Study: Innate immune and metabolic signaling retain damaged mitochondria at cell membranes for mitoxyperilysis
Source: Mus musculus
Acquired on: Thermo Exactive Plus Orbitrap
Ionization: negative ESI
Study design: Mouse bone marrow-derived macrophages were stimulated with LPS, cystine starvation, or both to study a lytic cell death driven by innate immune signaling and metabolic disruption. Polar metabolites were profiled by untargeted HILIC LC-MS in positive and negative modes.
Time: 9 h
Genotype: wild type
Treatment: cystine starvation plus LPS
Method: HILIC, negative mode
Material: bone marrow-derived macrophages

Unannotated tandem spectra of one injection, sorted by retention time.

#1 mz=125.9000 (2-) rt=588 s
Peak m/z,Height
56.980,2
57.975,1
83.991,1
125.900,100

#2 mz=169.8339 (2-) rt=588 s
Peak m/z,Height
126.002,1
126.056,1
132.868,34
134.865,100
169.834,28

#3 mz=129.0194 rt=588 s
Peak m/z,Height
85.029,100
129.019,10

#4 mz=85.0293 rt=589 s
Peak m/z,Height
76.882,1
85.029,100

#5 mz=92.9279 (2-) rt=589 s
Peak m/z,Height
92.928,100
93.034,1

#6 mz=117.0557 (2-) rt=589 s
Peak m/z,Height
59.013,100
71.050,8
73.029,16
99.926,46
117.056,50

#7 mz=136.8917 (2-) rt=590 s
Peak m/z,Height
93.035,1
99.926,1
136.892,100

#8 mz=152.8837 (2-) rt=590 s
Peak m/z,Height
78.959,2
92.928,52
94.925,100
94.981,25

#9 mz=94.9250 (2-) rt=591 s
Peak m/z,Height
76.970,1
79.957,18
94.925,100

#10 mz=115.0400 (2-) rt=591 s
Peak m/z,Height
69.034,18
71.013,15
71.050,35
97.029,3
113.024,4
115.040,100

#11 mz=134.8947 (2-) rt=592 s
Peak m/z,Height
99.926,1
134.895,100

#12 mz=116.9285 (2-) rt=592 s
Peak m/z,Height
59.013,48
71.050,3
73.029,6
99.926,11
116.929,100

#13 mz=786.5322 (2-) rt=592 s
Peak m/z,Height
78.959,38
96.970,7
134.985,1
152.996,71
171.006,1
255.233,1
279.233,17
281.249,100
283.264,54
309.280,1
417.241,3
419.257,2
435.252,2
437.267,2

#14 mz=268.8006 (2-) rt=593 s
Peak m/z,Height
92.928,100
94.925,65
116.928,1
150.887,5
151.001,1
152.884,8

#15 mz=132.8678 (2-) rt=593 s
Peak m/z,Height
75.008,1
132.868,100

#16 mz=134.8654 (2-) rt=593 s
Peak m/z,Height
99.926,1
134.865,100

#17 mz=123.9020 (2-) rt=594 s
Peak m/z,Height
79.957,1
123.902,100

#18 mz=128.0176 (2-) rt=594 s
Peak m/z,Height
57.975,73
58.996,14
73.011,2
74.991,4
84.045,6
84.999,4
85.029,5
86.007,28
86.991,1
87.999,1
94.030,4
101.007,100
112.994,1
128.018,96

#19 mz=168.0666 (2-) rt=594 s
Peak m/z,Height
107.038,2
108.045,6
121.053,4
122.061,30
132.868,43
135.033,2
138.056,15
150.056,100
166.051,28
168.067,32

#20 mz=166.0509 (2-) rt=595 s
Peak m/z,Height
79.957,2
92.050,1
106.981,2
108.045,43
120.045,2
136.040,26
138.056,100
164.035,4
166.051,79

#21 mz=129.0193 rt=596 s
Peak m/z,Height
85.029,100
129.019,10

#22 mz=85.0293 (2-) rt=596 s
Peak m/z,Height
63.653,1
69.339,1
85.029,100

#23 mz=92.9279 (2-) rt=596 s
Peak m/z,Height
92.928,100
93.034,2

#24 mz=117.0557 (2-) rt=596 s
Peak m/z,Height
59.013,100
71.050,3
73.029,8
99.926,9
117.056,42

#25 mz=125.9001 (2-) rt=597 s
Peak m/z,Height
50.003,1
56.980,15
57.975,5
83.991,9
125.900,100

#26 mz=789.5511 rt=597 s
Peak m/z,Height
78.959,52
96.970,9
134.985,1
152.996,82
153.999,7
171.007,2
281.249,35
282.252,27
283.264,100
284.268,75
419.257,3
420.261,3
437.267,3
438.272,2

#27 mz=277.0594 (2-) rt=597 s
Peak m/z,Height
57.034,15
57.535,13
63.875,14
74.802,13
76.479,15
76.569,14
86.458,14
86.936,13
87.009,28
87.056,17
87.900,13
111.301,17
122.563,16
125.036,100
129.067,88
131.658,15
144.482,16
157.189,15
164.072,88
164.807,16
172.003,15
183.283,16
191.119,37
204.137,17
224.145,16
250.880,15
258.958,17
263.075,17

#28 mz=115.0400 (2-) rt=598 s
Peak m/z,Height
69.034,18
71.013,14
71.050,34
97.029,4
113.024,3
115.040,100

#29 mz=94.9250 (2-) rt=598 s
Peak m/z,Height
76.970,1
79.957,22
94.925,100

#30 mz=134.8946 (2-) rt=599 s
Peak m/z,Height
99.926,1
134.895,100

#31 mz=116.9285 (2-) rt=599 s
Peak m/z,Height
59.013,74
71.050,3
73.029,15
99.009,2
99.926,11
116.929,100

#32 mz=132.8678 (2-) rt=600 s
Peak m/z,Height
75.008,1
132.868,100

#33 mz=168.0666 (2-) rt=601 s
Peak m/z,Height
107.038,1
108.045,6
121.053,4
122.061,31
132.868,13
135.033,2
138.056,16
150.056,100
166.051,27
168.067,35

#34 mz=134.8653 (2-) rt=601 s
Peak m/z,Height
99.926,2
134.865,100

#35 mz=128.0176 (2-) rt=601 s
Peak m/z,Height
57.975,77
58.995,14
73.011,1
74.991,4
84.045,7
84.999,4
85.029,7
86.007,27
86.991,1
87.999,2
94.030,4
101.007,100
112.994,1
128.018,100

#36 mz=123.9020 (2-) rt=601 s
Peak m/z,Height
79.957,1
123.902,100

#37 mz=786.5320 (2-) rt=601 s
Peak m/z,Height
78.959,41
96.970,7
134.985,2
152.996,73
171.006,2
255.233,2
279.233,19
281.248,100
283.264,58
309.280,1
417.241,3
419.257,2
435.252,2
437.267,1

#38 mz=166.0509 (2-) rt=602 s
Peak m/z,Height
79.957,4
80.965,1
92.050,1
106.981,2
108.045,38
120.046,2
136.040,27
138.056,100
164.035,5
166.051,78

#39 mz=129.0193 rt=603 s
Peak m/z,Height
85.029,100
129.019,10

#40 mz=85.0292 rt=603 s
Peak m/z,Height
84.951,12
85.029,100

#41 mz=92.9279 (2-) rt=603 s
Peak m/z,Height
92.928,100
93.034,3

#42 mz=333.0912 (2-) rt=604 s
Peak m/z,Height
74.007,3
91.055,8
97.041,1
117.034,1
122.049,4
135.056,1
137.072,9
149.036,16
152.996,3
170.097,1
171.060,8
171.093,7
192.049,1
211.124,10
227.119,2
228.103,1
229.135,1
241.012,1
255.114,100

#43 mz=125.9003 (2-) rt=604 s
Peak m/z,Height
56.980,14
57.975,9
83.991,4
125.900,100

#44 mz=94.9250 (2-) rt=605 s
Peak m/z,Height
76.970,1
79.957,15
94.925,100

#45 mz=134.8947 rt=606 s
Peak m/z,Height
99.926,1
134.895,100

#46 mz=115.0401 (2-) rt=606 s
Peak m/z,Height
59.013,1
69.034,16
71.013,18
71.050,37
85.029,1
97.029,14
97.931,3
113.024,4
115.040,100

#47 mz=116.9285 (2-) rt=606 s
Peak m/z,Height
59.013,18
71.050,5
73.029,28
99.009,3
99.926,10
116.929,100

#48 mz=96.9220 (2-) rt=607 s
Peak m/z,Height
57.189,1
69.034,1
78.959,4
81.953,5
96.922,100

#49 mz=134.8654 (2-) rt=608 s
Peak m/z,Height
99.926,2
134.865,100

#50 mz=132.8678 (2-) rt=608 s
Peak m/z,Height
75.008,1
132.868,100

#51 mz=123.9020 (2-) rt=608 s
Peak m/z,Height
79.957,1
123.902,100
